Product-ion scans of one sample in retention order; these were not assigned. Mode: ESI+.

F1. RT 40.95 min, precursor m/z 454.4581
184.2386 / 41
267.2430 / 51
268.2804 / 57
287.1348 / 44
315.1496 / 91
329.2266 / 112
333.1518 / 51
390.7274 / 38
394.3644 / 63
399.2036 / 206
409.4545 / 100
419.4547 / 53
436.4490 / 627
437.4005 / 999

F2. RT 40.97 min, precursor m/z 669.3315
277.3111 / 101
295.3198 / 601
314.3557 / 170
340.0054 / 454
557.4818 / 228
609.5136 / 100
611.5934 / 162
613.4246 / 124
623.4244 / 268
624.4390 / 813
630.7077 / 177
650.7493 / 268
651.5143 / 764
652.3983 / 999

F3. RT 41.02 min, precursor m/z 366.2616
123.1308 / 79
184.1794 / 75
193.1603 / 84
198.1823 / 84
268.3249 / 944
282.3113 / 207
292.2116 / 92
296.3126 / 152
305.3177 / 111
310.3237 / 999
311.2174 / 121
338.2558 / 99
348.2747 / 754
349.3050 / 188

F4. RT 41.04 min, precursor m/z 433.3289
85.1121 / 462
99.0910 / 224
127.0685 / 771
141.1146 / 963
149.0230 / 82
273.6978 / 27
275.0987 / 890
289.2232 / 999
293.1657 / 192
307.2211 / 235
415.3213 / 45

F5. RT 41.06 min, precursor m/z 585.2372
211.1562 / 206
339.9532 / 129
566.6383 / 62
568.1052 / 999

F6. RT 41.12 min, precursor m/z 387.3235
173.1332 / 127
187.1974 / 28
201.1174 / 999
202.1631 / 45
217.1844 / 40
219.1346 / 108
243.1478 / 90
261.2143 / 23
331.1735 / 153
352.3535 / 50
369.3159 / 117
370.3469 / 127

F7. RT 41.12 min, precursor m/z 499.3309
387.2063 / 201
443.2687 / 999
499.3309 / 169

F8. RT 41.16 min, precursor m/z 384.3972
90.0538 / 34
117.0954 / 22
227.8058 / 26
252.9619 / 25
272.2951 / 52
299.1651 / 45
310.3088 / 383
323.3289 / 755
324.3596 / 108
328.3552 / 144
338.3689 / 33
342.3715 / 72
354.3742 / 43
366.3712 / 999

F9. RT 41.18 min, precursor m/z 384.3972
323.3889 / 251
324.3600 / 21
328.3410 / 32
366.4258 / 999
367.4292 / 134

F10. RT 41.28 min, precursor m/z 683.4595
309.3226 / 45
340.2611 / 37
370.3922 / 243
371.1255 / 36
419.2932 / 34
429.2321 / 88
559.5781 / 44
623.8604 / 62
624.5224 / 307
625.5890 / 51
638.4639 / 39
664.6407 / 73
665.6764 / 232
666.3632 / 999

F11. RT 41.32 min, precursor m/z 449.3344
123.1443 / 86
151.1574 / 55
165.1530 / 47
193.1711 / 62
291.2354 / 61
389.4365 / 49
391.4427 / 129
392.7377 / 59
393.4156 / 133
403.3071 / 62
407.4022 / 54
413.4496 / 157
431.3862 / 999
432.4145 / 65

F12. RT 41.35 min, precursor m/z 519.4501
363.2602 / 48
364.3195 / 89
365.3149 / 106
405.2644 / 87
406.3046 / 689
407.2922 / 999
408.4195 / 40
447.3990 / 84
461.3361 / 37
463.1851 / 59
473.2043 / 26
501.5079 / 286
502.4081 / 57
504.3996 / 145

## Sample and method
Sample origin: Homo sapiens
Instrument: LTQ Orbitrap Velos
Sample: treatment: icMERS-CoV infection; material: primary human microvascular endothelial cells; time: 48 h; method: lipidomics, positive mode, HSS T3 column, LTQ Orbitrap Velos; extract: MPLEx chloroform phase (lipids)
Project: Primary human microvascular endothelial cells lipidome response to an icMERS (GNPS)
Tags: omics, lipidomics, MERS-CoV
